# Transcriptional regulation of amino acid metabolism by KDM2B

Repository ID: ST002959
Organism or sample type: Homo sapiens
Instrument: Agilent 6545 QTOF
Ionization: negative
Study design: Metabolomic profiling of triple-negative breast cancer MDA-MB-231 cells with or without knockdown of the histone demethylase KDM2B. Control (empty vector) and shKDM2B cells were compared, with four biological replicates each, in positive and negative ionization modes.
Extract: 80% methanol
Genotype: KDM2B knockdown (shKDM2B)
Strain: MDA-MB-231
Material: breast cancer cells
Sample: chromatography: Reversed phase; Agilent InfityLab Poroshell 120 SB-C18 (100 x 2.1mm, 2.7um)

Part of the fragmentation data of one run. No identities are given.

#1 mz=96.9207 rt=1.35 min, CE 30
strong (>30%): 78.9574

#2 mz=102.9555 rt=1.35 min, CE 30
strong (>30%): 70.2299 74.9606 77.3655 100.1930
medium (5-30%): 55.5540 59.9061 67.6203 80.3422

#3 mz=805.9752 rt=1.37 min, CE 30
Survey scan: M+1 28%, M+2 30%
strong (>30%): 92.9270 94.9236 322.8485 364.8607 607.0331
medium (5-30%): 66.9264 78.9574 98.8903 236.1892 238.9082 262.9099 282.0411 300.8689 340.8561 382.8668 401.9941 436.8773 503.9503 545.9590 650.0317 696.3870

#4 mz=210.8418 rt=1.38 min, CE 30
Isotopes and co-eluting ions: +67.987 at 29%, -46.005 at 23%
strong (>30%): 92.9267 94.9236

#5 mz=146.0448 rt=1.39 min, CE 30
strong (>30%): 94.0395 102.0545 128.0344 135.9194 146.0443

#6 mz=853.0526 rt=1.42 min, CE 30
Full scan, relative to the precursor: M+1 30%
strong (>30%): 134.0453 328.0444 426.0238
medium (5-30%): 78.9572 158.9249 408.0085 427.0266
weak (<5%): 272.9588

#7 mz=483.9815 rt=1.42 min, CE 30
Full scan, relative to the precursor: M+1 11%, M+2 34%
strong (>30%): 312.9475 429.9962 448.0074
medium (5-30%): 78.9572 134.0464 158.9248 211.0023 294.9388 328.0435 346.0541 426.0245 449.0070

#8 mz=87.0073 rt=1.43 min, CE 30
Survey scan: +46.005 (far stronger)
strong (>30%): 87.0075
medium (5-30%): 59.1861 71.7323 72.1043
weak (<5%): 65.0713

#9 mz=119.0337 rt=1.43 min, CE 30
strong (>30%): 59.0125 61.9867 73.0277 119.0337

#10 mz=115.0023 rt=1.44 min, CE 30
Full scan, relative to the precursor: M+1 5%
strong (>30%): 71.0123
medium (5-30%): 70.3495 115.0027
weak (<5%): 59.7801 65.5132 97.5396

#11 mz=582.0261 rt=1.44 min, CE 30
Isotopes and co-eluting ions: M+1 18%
strong (>30%): 312.9524 346.0537 426.0234 429.9951 448.0067
medium (5-30%): 78.9572 133.0134 134.0466 158.9250 198.9185 294.9388 328.0442 408.0084 449.0074 485.9757 507.9655 545.9469
weak (<5%): 211.0022

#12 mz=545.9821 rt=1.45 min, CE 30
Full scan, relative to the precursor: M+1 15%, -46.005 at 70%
strong (>30%): 78.9572 134.0464 158.9245 312.9525 328.0435 346.0540 426.0228 448.0067
medium (5-30%): 96.9683 176.9351 278.8870 408.0162 427.0261 429.9951 449.0074 527.9297
weak (<5%): 92.9267 180.9068 272.9579 290.9679 323.0301 394.8957

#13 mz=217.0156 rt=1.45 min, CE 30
strong (>30%): 96.9683 101.0037 217.0148
medium (5-30%): 71.0124 78.9575 100.0070 115.0029 119.0142 133.0138 168.0433 198.9186

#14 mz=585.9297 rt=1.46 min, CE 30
strong (>30%): 429.9955
medium (5-30%): 78.9572 92.9267 134.0466 211.0022 294.9388 312.9526 323.0302 328.0439 346.0546 414.8957 430.9958 448.0074 531.9448 549.9495
weak (<5%): 300.8640

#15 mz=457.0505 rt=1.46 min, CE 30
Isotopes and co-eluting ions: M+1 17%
strong (>30%): 78.9573 323.0293
medium (5-30%): 92.9267 94.9236 96.9681 158.9248 176.9346 211.0020 280.0213 324.0347
weak (<5%): 143.0462

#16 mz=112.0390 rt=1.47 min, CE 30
strong (>30%): 68.9943
medium (5-30%): 68.0490

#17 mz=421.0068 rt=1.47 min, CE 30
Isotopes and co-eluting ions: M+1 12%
strong (>30%): 78.9573 323.0297
medium (5-30%): 70.0964 92.9267 96.9584 211.0025 280.0213
weak (<5%): 94.9236

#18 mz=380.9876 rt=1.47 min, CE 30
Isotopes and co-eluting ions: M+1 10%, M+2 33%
strong (>30%): 78.9573 96.9683 302.0055 323.0297
medium (5-30%): 111.0186 138.9789 146.0442 190.9716 211.0020 280.0209 324.0334 345.0118
weak (<5%): 92.9267 112.0397 164.0350

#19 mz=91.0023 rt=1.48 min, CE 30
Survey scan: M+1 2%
strong (>30%): 72.9916 79.2986 81.5853 83.7786

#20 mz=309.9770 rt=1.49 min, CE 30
strong (>30%): 112.0395
medium (5-30%): 94.9235 96.9680 133.0134 152.9385 190.0164 232.0016
weak (<5%): 104.9526

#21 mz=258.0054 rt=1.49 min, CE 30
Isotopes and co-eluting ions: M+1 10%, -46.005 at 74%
strong (>30%): 78.9572 112.0385 168.0096 211.9997 221.8344
medium (5-30%): 92.9267 96.9683 125.8719 132.9669 136.9168 138.9136 155.0446 157.8621 189.0339 198.9185 219.8439

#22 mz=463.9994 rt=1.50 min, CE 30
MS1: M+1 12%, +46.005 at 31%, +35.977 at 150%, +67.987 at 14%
strong (>30%): 78.9573 180.9066 211.0023 312.9524 344.0416 362.0542 445.9897 464.0004
medium (5-30%): 92.9267 94.9236 150.0418 192.9899 198.9185 211.9970 272.9579 294.9384 313.9527 366.0206 420.9977 427.9818
weak (<5%): 82.0817 90.9378 110.0508 158.9248 183.8195 201.8810 335.7105

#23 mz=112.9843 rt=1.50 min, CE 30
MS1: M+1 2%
strong (>30%): 68.9943
medium (5-30%): 68.0490 71.6454 112.9837

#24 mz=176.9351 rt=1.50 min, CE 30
strong (>30%): 78.9574 158.9247 176.9346
medium (5-30%): 101.0036 146.0259
weak (<5%): 133.0308

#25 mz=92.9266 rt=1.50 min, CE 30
strong (>30%): 92.9267
weak (<5%): 72.3844 75.7811

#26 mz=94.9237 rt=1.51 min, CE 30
strong (>30%): 94.9236
weak (<5%): 58.7784 60.0471 63.2466 63.8888 70.7796 71.8009 74.5902

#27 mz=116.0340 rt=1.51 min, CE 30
strong (>30%): 73.0283 74.0234 98.0239 105.1108

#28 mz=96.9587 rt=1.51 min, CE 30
strong (>30%): 78.9574 96.9584

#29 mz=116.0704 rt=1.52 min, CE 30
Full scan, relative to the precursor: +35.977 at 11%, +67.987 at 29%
strong (>30%): 116.0699
medium (5-30%): 70.9833 72.0445 73.0283 74.0234 88.8745

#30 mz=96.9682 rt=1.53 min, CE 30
strong (>30%): 78.9574

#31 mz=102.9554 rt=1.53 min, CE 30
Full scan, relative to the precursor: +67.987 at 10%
strong (>30%): 58.9931 72.0039 74.9606 78.0418

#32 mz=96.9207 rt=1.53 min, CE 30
strong (>30%): 78.9574

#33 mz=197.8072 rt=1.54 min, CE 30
strong (>30%): 162.8380 197.8082
medium (5-30%): 78.9575 160.8403
weak (<5%): 124.9993

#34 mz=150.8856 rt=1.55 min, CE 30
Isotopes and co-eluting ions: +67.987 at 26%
strong (>30%): 92.9267

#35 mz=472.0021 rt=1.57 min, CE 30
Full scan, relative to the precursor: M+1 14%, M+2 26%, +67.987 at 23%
strong (>30%): 346.0534
medium (5-30%): 78.9572 96.9683 134.0463 136.9169 176.9100 186.8661 211.0022 218.9193 290.9435 347.0576 368.0405 404.0123
weak (<5%): 214.9733 435.9521

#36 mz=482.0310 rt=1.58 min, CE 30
strong (>30%): 78.9573 158.9248 346.0540 368.0415
medium (5-30%): 96.9683 134.0466 176.9346 211.0025 238.8907 272.9573 383.9988 384.9860 402.0093

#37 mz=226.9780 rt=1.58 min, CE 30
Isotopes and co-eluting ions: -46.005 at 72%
strong (>30%): 68.9943 112.9837
medium (5-30%): 166.9959

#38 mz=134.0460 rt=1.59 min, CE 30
strong (>30%): 134.0467
medium (5-30%): 75.0074 92.0242 107.0350
weak (<5%): 96.9684

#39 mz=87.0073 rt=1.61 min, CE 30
strong (>30%): 71.8518 87.0077
medium (5-30%): 55.0473 56.1710 64.2776 67.5982 75.4400

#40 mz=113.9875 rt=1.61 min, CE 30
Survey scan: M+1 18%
strong (>30%): 68.9943

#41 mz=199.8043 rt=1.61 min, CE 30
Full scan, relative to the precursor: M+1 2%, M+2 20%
strong (>30%): 78.9574 162.8380 164.8350 199.8050
weak (<5%): 72.0816 125.8719 142.9456 163.8399 182.8354

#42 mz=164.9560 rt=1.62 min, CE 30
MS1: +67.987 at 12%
strong (>30%): 96.9683
medium (5-30%): 78.9577 136.9305 138.0545

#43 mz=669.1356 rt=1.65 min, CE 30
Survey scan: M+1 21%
strong (>30%): 78.9574 362.0486
medium (5-30%): 211.0019 221.0547 232.9525 285.0162 294.0714 360.0507 361.0507 363.0502
weak (<5%): 286.0183 295.0734

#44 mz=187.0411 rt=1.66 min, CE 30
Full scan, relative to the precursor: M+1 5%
strong (>30%): 187.0407
medium (5-30%): 115.0190
weak (<5%): 71.0123 96.9683 114.0228

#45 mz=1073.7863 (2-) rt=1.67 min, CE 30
strong (>30%): 306.0786
medium (5-30%): 254.0774 272.0874 307.0816
weak (<5%): 288.0658

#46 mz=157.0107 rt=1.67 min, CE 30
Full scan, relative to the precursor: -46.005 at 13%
strong (>30%): 89.0233

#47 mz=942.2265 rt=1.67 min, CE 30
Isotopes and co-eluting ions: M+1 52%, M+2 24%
strong (>30%): 328.0607
medium (5-30%): 306.0783 329.0612
weak (<5%): 294.0706

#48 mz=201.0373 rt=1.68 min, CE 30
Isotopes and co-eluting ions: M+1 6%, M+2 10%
strong (>30%): 89.0233

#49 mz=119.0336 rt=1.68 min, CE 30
strong (>30%): 119.0338
medium (5-30%): 56.0641 59.0125 71.0123 73.0277 87.0075 97.0236 107.0823

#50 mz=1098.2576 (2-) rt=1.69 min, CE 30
strong (>30%): 306.0784 540.0537
medium (5-30%): 210.0894 254.0775 272.0880 307.0817 541.0552
weak (<5%): 160.0058 179.0450 328.0496 542.0597

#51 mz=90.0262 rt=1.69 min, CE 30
strong (>30%): 71.0123 90.0267
medium (5-30%): 87.0075
